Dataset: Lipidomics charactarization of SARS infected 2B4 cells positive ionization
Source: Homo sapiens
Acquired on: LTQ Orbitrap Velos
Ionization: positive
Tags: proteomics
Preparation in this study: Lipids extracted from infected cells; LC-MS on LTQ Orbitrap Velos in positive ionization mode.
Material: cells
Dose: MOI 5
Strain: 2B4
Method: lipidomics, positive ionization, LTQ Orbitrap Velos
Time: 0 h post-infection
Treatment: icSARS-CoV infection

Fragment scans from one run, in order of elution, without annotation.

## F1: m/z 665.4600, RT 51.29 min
strong (>30%): 609.394 553.333 552.329 497.270 496.267
medium (5-30%): 665.457 608.392 495.264 441.208 440.204
weak (<5%): 551.328 439.203 384.140 327.227 184.072

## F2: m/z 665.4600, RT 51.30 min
strong (>30%): 609.432
medium (5-30%): 608.495 553.397 552.398
weak (<5%): 610.248 607.586

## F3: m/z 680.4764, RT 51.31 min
strong (>30%): 662.556 624.424
medium (5-30%): 663.641 645.427 623.472 568.396 567.428 311.326 185.120 184.116
weak (<5%): 670.205 659.498 625.242 620.584 604.604 588.376 561.632 557.695 556.593 539.677 525.928 498.305 494.442 380.348 359.207 325.236 312.210 265.278

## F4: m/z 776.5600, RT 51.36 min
strong (>30%): 392.292 385.298
medium (5-30%): 758.599 733.558 635.603 591.604 390.294 387.312 184.035
weak (<5%): 732.597 663.496 653.604 577.560 508.269 414.292 392.942 391.377 294.300 185.032

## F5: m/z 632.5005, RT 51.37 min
strong (>30%): 615.525 614.779 559.433 503.239
medium (5-30%): 613.737 597.432 577.418 558.716 557.586 447.271 446.491 349.265 348.259 347.379 342.346 341.296 293.250 291.284 265.258
weak (<5%): 576.620 521.420 391.352 321.314 294.230 267.258 266.282 264.248 149.087

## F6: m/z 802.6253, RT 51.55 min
strong (>30%): 183.994
medium (5-30%): 759.554 603.570 418.286
weak (<5%): 784.643 760.599 758.559 743.439 679.572 661.607 617.561 385.221 186.091 184.903

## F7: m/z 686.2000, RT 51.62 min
strong (>30%): 361.024 360.027 359.027 357.066 355.068 343.014 341.016 225.042 221.083 149.044
medium (5-30%): 431.085 429.086 402.981 356.069 342.017 301.057 299.060 287.005 286.008 285.008 281.050 239.094 227.038 226.042 223.079 222.084 167.055 91.057

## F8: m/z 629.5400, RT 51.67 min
strong (>30%): 342.301 341.296
medium (5-30%): 611.590 573.557 345.266 343.300 289.218 271.211
weak (<5%): 613.324 612.575 555.525 395.357 377.331 339.303 327.250 270.215 269.195 267.228 265.235 264.252 215.127 205.179 203.163 189.117 175.092 173.070 163.186 145.068

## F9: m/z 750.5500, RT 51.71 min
strong (>30%): 392.317 390.301 387.317 364.287
medium (5-30%): 732.600 609.602 365.286 361.324 359.288 184.055
weak (<5%): 707.572 626.625 608.642 607.608 391.204 386.315 385.365 366.308 266.330 186.064 185.039

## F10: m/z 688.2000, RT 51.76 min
strong (>30%): 363.022 362.025 361.024 360.027 357.065 343.013
medium (5-30%): 433.083 431.084 359.029 358.066 356.068 355.068 345.013 344.014 342.016 341.015 301.057 287.005 285.008 241.091 239.093 227.038 225.042 223.079 221.083 151.041 149.044 91.057

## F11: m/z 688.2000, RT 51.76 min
strong (>30%): 433.063 432.078 431.079
medium (5-30%): 430.091 429.085 359.024 358.033 357.034 356.046 355.027 344.975 343.978 342.980 342.002
weak (<5%): 671.228 670.462 655.174 449.062 448.160 447.108 360.963 340.991 297.110 283.008 269.044 223.018 222.035 220.999

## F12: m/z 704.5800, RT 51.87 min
strong (>30%): 184.017
medium (5-30%): 686.588 648.491 563.557 366.252 365.258 364.243 340.281 185.023
weak (<5%): 393.411 392.281 391.335 341.295 339.294
